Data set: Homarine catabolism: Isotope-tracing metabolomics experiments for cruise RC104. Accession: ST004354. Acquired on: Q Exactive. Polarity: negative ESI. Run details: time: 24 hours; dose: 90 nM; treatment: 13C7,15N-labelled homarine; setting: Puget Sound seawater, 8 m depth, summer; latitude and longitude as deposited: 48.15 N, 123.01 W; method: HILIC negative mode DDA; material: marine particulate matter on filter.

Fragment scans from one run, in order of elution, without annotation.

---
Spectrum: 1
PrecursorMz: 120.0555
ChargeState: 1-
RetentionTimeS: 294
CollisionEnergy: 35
peak_mz: [120.056,65.997,64.082,61.987]
intensity: [100,5,4,10]

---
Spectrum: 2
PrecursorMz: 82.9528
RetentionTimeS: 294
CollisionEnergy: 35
peak_mz: [82.953,66.958]
intensity: [100,5]

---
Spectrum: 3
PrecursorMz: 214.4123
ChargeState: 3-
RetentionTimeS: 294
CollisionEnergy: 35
peak_mz: [158.008,150.119,148.112,146.097,142.996,138.039,92.049,66.965,65.957,64.969]
intensity: [19,8,82,39,30,19,30,100,40,14]

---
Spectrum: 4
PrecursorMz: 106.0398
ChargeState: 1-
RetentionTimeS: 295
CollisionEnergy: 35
peak_mz: [106.040,79.029,65.013,64.018,62.986,59.995]
intensity: [100,1,13,9,1,3]

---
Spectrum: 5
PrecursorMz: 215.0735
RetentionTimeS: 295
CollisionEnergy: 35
peak_mz: [215.074,149.116,147.100,144.008,144.000,142.996,93.053,92.049,66.965,65.957]
intensity: [100,12,9,4,5,4,3,3,23,11]

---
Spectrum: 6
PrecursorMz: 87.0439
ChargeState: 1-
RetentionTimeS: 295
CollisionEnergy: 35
peak_mz: [87.044,85.386,72.660,71.775,69.529,67.395,51.746]
intensity: [100,3,4,3,3,3,3]

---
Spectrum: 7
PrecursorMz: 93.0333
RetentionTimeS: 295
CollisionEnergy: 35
peak_mz: [93.033,74.990,73.010,65.997,65.038,65.013]
intensity: [100,2,4,1,1,1]

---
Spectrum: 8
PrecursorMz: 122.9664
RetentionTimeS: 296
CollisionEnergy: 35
peak_mz: [82.953,82.029,81.045,64.018,60.992,59.984,58.029,56.995]
intensity: [19,39,100,20,18,34,33,58]

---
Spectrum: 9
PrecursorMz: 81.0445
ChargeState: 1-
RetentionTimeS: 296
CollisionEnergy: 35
peak_mz: [81.045,72.897,65.013,64.018]
intensity: [100,1,19,5]

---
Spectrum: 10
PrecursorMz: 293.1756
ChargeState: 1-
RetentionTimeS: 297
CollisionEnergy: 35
peak_mz: [293.178,236.105,221.154,220.147,192.115,146.965,96.959,79.956,71.013,61.987]
intensity: [24,87,100,47,6,5,3,2,6,13]

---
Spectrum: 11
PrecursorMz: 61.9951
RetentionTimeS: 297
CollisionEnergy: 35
peak_mz: [61.995,61.987,60.992]
intensity: [32,100,1]

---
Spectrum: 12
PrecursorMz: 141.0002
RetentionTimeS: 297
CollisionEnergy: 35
peak_mz: [141.001,98.102,93.033,74.993,72.922,63.961,56.933,53.957]
intensity: [79,12,15,33,12,100,11,11]
